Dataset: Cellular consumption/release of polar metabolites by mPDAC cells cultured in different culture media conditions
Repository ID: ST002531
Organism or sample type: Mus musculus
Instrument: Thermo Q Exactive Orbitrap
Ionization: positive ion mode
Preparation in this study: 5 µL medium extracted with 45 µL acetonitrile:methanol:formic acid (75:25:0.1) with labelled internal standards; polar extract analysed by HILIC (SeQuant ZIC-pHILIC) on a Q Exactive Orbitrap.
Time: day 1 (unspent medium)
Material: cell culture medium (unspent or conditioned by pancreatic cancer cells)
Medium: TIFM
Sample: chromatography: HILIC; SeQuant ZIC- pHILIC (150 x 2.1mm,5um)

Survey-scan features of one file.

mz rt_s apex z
446.054 549 5.6e4 -
130.050 550 1.4e5 -
194.010 550 5.4e4 -
342.045 550 4.6e4 -
714.029 551 1.4e5 -
171.077 551 6.0e4 -
497.061 551 4.6e4 -
102.055 552 2.8e5 -
716.026 552 2.2e5 -
722.017 552 1.3e5 -
179.105 552 1.3e5 -
247.141 552 8.8e4 -
720.982 552 7.0e4 -
724.014 552 6.5e4 -
213.160 552 6.4e4 -
182.033 552 6.0e4 -
302.072 553 8.1e5 -
212.114 553 4.1e5 -
220.119 553 1.9e5 -
135.067 553 1.2e5 -
724.975 553 6.9e4 -
199.101 553 5.9e4 -
129.076 553 3.9e4 -
119.072 554 8.7e5 -
131.091 554 8.1e5 -
244.080 554 7.4e5 -
227.125 554 5.3e5 -
280.166 554 2.3e5 -
236.105 554 2.1e5 -
301.075 554 1.9e5 -
271.143 554 1.5e5 -
348.171 554 1.1e5 -
246.134 554 5.0e4 -
147.115 556 8.9e5 -
136.079 556 5.9e5 -
209.073 556 2.2e5 -
244.119 556 1.5e5 -
347.213 556 1.1e5 -
380.049 556 9.9e4 -
195.088 556 9.3e4 -
250.988 556 8.7e4 -
313.047 556 5.4e4 -
254.116 557 3.3e5 -
156.098 557 2.5e5 -
315.159 557 2.2e5 -
250.100 557 1.2e5 -
144.066 557 1.1e5 -
341.059 557 8.1e4 -
98.071 557 7.3e4 -
358.198 558 2.7e5 -
86.060 558 2.1e5 -
199.181 558 1.7e5 -
400.245 558 1.6e5 -
77.070 558 1.6e5 -
204.118 558 1.6e5 -
433.243 558 1.4e5 -
120.056 558 9.8e4 -
307.027 559 4.9e5 -
156.059 559 4.5e5 -
332.148 560 6.6e5 -
121.088 560 2.8e5 -
163.094 562 7.4e5 -
82.053 562 3.2e5 -
96.145 566 7.9e5 -
74.096 567 8.7e5 -
104.427 567 8.5e5 -
301.172 569 8.8e5 -
74.225 570 9.4e5 -
88.810 571 9.2e5 -
90.043 571 9.1e5 -
85.209 575 9.3e5 -
85.184 575 8.4e5 -
85.213 576 8.1e5 -
132.106 582 7.9e5 -
70.637 583 5.1e5 -
320.609 585 5.6e5 -
98.835 586 7.5e5 -
250.887 587 5.5e5 -
506.439 587 4.8e5 -
411.565 587 4.0e5 -
159.515 589 8.4e5 -
227.563 589 4.0e5 -
74.097 590 9.2e5 -
119.261 590 8.1e5 -
464.017 590 5.8e5 -
358.165 590 5.7e5 -
119.090 590 4.8e5 -
108.222 590 4.4e5 -
98.840 590 3.9e5 -
105.085 591 7.8e5 -
315.199 591 7.8e5 -
102.055 591 6.6e5 -
464.001 591 5.2e5 -
125.072 591 4.6e5 -
176.483 591 4.1e5 -
221.038 591 3.7e5 -
74.540 591 2.7e5 -
159.455 592 6.6e5 -
194.033 592 5.4e5 -
205.906 592 3.9e5 -
